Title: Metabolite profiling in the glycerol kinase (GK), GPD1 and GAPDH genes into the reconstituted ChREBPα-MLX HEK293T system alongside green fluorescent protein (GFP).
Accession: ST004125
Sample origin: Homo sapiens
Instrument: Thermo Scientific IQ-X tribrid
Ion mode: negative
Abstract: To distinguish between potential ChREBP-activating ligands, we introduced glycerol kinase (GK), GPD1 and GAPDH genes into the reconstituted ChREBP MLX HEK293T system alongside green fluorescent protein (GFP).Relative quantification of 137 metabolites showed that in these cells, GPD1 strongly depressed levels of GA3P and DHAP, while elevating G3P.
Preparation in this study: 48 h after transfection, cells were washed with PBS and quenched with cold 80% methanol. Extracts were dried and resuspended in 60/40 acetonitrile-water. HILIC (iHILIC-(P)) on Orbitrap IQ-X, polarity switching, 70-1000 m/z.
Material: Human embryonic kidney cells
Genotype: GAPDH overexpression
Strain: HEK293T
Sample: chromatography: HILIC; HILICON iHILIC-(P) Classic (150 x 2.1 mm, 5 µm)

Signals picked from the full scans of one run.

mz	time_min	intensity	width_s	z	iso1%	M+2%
560.212	4.34	4.5e4	7	1	24	-
159.066	4.34	2.1e4	9	-	-	-
189.040	4.36	1.2e5	10	1	9	-
384.081	4.36	1.6e4	7	-	-	-
173.093	4.36	1.3e4	7	-	-	-
540.204	4.36	1.2e4	6	-	-	-
129.019	4.36	1.2e4	28	-	-	-
199.072	4.39	6.0e4	9	-	-	-
196.073	4.39	3.2e4	15	-	-	-
493.137	4.39	1.9e4	9	-	-	-
360.071	4.39	1.7e4	7	-	-	-
435.173	4.39	1.7e4	6	-	-	-
218.080	4.39	1.6e4	12	-	-	-
250.108	4.39	1.3e4	7	-	-	-
368.107	4.39	1.3e4	7	-	-	-
477.163	4.39	1.3e4	9	-	-	-
244.063	4.41	6.2e4	9	1	10	-
230.048	4.41	3.2e4	7	-	-	-
274.074	4.41	1.4e4	10	-	-	-
301.085	4.44	1.0e5	7	1	9	13
84.045	4.44	9.8e4	12	-	-	-
75.009	4.44	7.2e4	13	-	-	-
72.045	4.44	6.6e4	10	-	-	-
297.070	4.44	2.9e4	10	-	-	-
313.044	4.44	2.7e4	9	-	-	-
300.088	4.44	2.5e4	7	-	-	-
422.100	4.44	2.0e4	9	-	-	-
406.126	4.44	1.7e4	9	-	-	-
243.067	4.44	1.4e4	9	-	-	-
173.057	4.46	4.4e4	7	-	-	-
304.084	4.49	5.6e4	7	-	-	-
692.321	4.49	4.3e4	10	1	38	12
193.071	4.49	3.8e4	9	-	-	-
190.072	4.49	2.1e4	15	-	-	-
135.066	4.49	1.7e4	9	-	-	-
277.122	4.49	1.5e4	10	-	-	-
112.986	4.51	1.4e5	13	-	-	-
192.066	4.51	8.2e4	9	-	-	-
73.029	4.51	4.3e4	12	-	-	-
72.009	4.51	4.2e4	7	-	-	-
247.063	4.51	2.3e4	12	-	-	-
144.103	4.51	1.9e4	10	-	-	-
307.084	4.51	1.8e4	6	-	-	-
150.017	4.53	6.7e4	33	-	-	-
139.051	4.53	5.8e4	7	-	-	-
225.972	4.53	4.7e4	20	-	-	-
273.957	4.53	3.9e4	9	-	-	-
271.960	4.53	3.8e4	7	-	-	-
165.068	4.53	3.2e4	7	-	-	-
209.959	4.53	1.3e4	10	-	-	-
231.087	4.53	1.2e4	9	-	-	-
227.970	4.56	4.7e4	21	-	-	-
140.919	4.56	3.8e4	15	-	-	-
185.057	4.56	3.8e4	7	-	-	-
142.917	4.56	3.4e4	15	-	-	-
266.998	4.56	3.3e4	7	-	-	-
268.996	4.56	3.3e4	7	-	-	-
283.068	4.56	2.3e4	7	-	-	-
425.171	4.56	1.2e4	7	-	-	-
297.009	4.58	1.5e5	16	1	11	92
145.051	4.58	1.2e4	18	-	-	-
113.061	4.66	1.3e4	11	-	-	-
284.991	4.69	7.9e4	8	-	-	-
282.993	4.69	7.4e4	8	-	-	-
96.977	4.69	2.5e4	17	-	-	-
135.066	4.69	1.9e4	8	-	-	-
157.025	4.71	1.4e5	9	-	-	-
173.057	4.71	8.5e4	8	1	7	-
113.036	4.71	6.8e4	9	-	-	-
441.166	4.71	4.4e4	8	1	17	-
176.072	4.71	2.9e4	9	-	-	-
259.073	4.71	2.4e4	29	-	-	-
310.096	4.71	2.2e4	9	-	-	-
270.812	4.74	4.2e4	94	-	-	-
155.046	4.79	2.5e4	12	-	-	-
514.672	4.81	3.1e4	11	2	43	-
166.054	4.84	8.4e4	37	1	6	-
126.905	4.87	1.4e5	23	-	-	-
146.049	4.87	9.5e4	25	-	-	-
116.960	4.87	4.6e4	28	-	-	-
121.029	4.87	3.8e4	85	-	-	-
501.665	4.87	2.5e4	11	2	51	-
170.997	4.87	2.4e4	19	-	-	-
168.028	4.87	1.7e4	23	-	-	-
184.002	4.87	1.7e4	20	-	-	-
245.971	4.87	1.4e4	16	-	-	-
140.996	4.89	4.6e4	38	-	-	-
165.019	4.89	2.7e4	80	-	-	-
96.977	4.89	2.3e4	14	-	-	-
315.081	4.89	1.5e4	9	-	-	-
121.041	4.89	1.4e4	75	-	-	-
320.092	4.89	1.3e4	11	-	-	-
194.906	4.92	2.1e4	11	-	-	-
254.698	4.92	1.8e4	19	-	-	-
500.657	4.92	1.1e4	8	2	42	-
487.649	4.97	3.7e4	9	2	37	-
146.051	5.00	7.1e4	28	-	-	-
389.125	5.00	3.6e4	8	1	11	-
171.066	5.00	3.1e4	20	1	14	-
158.082	5.02	1.8e5	9	1	7	-
